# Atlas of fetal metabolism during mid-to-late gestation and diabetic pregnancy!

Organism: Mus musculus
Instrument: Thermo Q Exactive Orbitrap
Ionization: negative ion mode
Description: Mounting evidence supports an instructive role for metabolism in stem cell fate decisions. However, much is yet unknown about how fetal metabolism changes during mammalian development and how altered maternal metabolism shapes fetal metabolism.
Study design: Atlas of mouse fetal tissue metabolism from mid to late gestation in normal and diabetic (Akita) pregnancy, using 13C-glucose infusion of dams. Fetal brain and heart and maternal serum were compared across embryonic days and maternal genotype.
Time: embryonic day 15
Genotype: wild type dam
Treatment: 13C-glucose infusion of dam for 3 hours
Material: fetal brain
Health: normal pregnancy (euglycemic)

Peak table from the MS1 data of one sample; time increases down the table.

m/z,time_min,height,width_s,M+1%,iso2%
139.9365,23.83,5.0e4,122,-,-
141.9362,23.83,1.4e4,118,-,-
184.9300,23.89,2.5e4,40,-,-
167.0521,23.89,1.6e4,22,-,-
124.0057,23.95,2.7e4,121,-,-
396.0241,24.01,4.4e4,118,-,-
335.9008,24.01,1.9e4,129,-,-
94.9824,24.01,1.7e4,40,-,-
182.9901,24.07,1.1e5,101,-,-
184.9875,24.07,3.9e4,112,-,-
94.9890,24.07,2.9e4,54,-,-
166.0758,24.07,2.4e4,51,-,-
165.9957,24.07,1.7e4,138,-,-
440.8705,24.13,2.5e4,137,-,-
77.0129,24.13,1.6e4,43,-,-
167.0520,24.13,1.5e4,15,-,-
260.9169,24.13,1.4e4,208,-,-
184.9511,24.19,3.1e4,165,-,-
183.0275,24.25,9.2e4,43,-,-
380.9041,24.25,3.6e4,165,26,-
301.9304,24.25,1.5e4,140,-,-
182.9360,24.31,1.2e5,76,-,-
182.9868,24.31,9.4e4,58,-,-
166.0297,24.31,2.4e4,72,-,-
182.8947,24.37,4.1e4,29,-,-
184.9324,24.37,3.7e4,68,-,-
302.9269,24.37,2.7e4,176,-,-
167.0521,24.37,1.5e4,22,-,-
184.9851,24.43,3.0e4,18,-,-
228.1243,24.49,1.4e4,205,-,-
182.9784,24.55,2.6e4,61,-,-
379.9074,24.61,1.9e4,176,-,-
182.9968,24.67,3.1e4,54,-,-
94.9690,24.67,2.1e4,43,-,-
109.0027,24.67,1.4e4,65,-,-
77.0129,24.73,1.7e4,18,-,-
182.9898,24.79,1.0e5,111,-,-
182.9463,24.79,3.3e4,61,-,-
166.0600,24.79,1.7e4,15,-,-
182.9799,24.91,3.8e4,58,-,-
182.9330,24.97,4.7e4,18,-,-
241.9639,24.97,1.9e4,184,-,-
182.9545,25.03,1.0e5,68,-,-
184.9516,25.03,3.1e4,47,-,-
166.0452,25.03,1.8e4,43,-,-
94.9759,25.03,1.3e4,50,-,-
183.0290,25.15,8.9e4,22,-,-
182.9869,25.21,8.6e4,29,-,-
166.0744,25.21,1.9e4,22,-,-
94.9696,25.27,1.6e4,29,-,-
184.9879,25.33,3.4e4,93,-,-
167.0522,25.39,1.9e4,58,-,-
165.9964,25.39,1.6e4,32,-,-
182.9378,25.45,6.6e4,25,-,-
166.0599,25.45,1.8e4,25,-,-
166.0314,25.45,1.5e4,32,-,-
184.9514,25.51,3.2e4,68,-,-
166.0451,25.51,1.9e4,68,-,-
182.9262,25.57,1.4e4,29,-,-
166.0765,25.75,2.8e4,104,-,-
182.9799,25.75,2.6e4,40,-,-
182.9298,25.81,3.7e4,61,-,-
182.9420,25.81,1.9e4,100,-,-
166.0469,25.81,1.7e4,54,-,-
182.9547,25.87,9.2e4,139,-,-
182.8961,25.99,7.4e4,28,-,-
94.9913,26.17,2.9e4,40,-,-
77.0129,26.17,1.7e4,82,-,-
182.9372,26.23,9.5e4,21,-,-
79.9554,26.23,2.8e4,194,-,-
166.0308,26.23,2.2e4,18,-,-
183.0265,26.28,7.3e4,28,-,-
182.9802,26.28,1.8e4,21,-,-
166.0599,26.28,1.8e4,25,-,-
165.9959,26.28,1.7e4,43,-,-
166.0646,26.34,2.0e4,273,-,-
182.9334,26.40,6.9e4,32,-,-
167.0522,26.40,2.2e4,64,-,-
112.9593,26.53,5.0e4,60,-,-
183.0290,26.70,9.6e4,57,-,-
185.0251,26.70,3.2e4,53,-,-
184.9513,26.70,2.9e4,125,-,-
166.1109,26.88,1.8e4,43,-,-
182.8980,26.94,7.1e4,46,-,-
167.0522,26.94,1.7e4,25,-,-
165.9972,26.94,1.6e4,39,-,-
77.0129,27.12,2.2e4,57,-,-
184.9841,27.12,1.9e4,49,-,-
112.9594,27.24,4.8e4,35,-,-
182.8953,27.29,6.9e4,32,-,-
184.8913,27.29,2.2e4,28,-,-
165.9947,27.29,1.5e4,28,-,-
167.0521,27.35,1.9e4,35,-,-
182.9961,27.41,3.6e4,41,-,-
166.0601,27.41,1.9e4,32,-,-
184.9309,27.47,3.2e4,35,-,-
182.9268,27.47,2.4e4,17,-,-
183.0005,27.47,1.3e4,17,-,-
184.9889,27.76,3.3e4,31,-,-
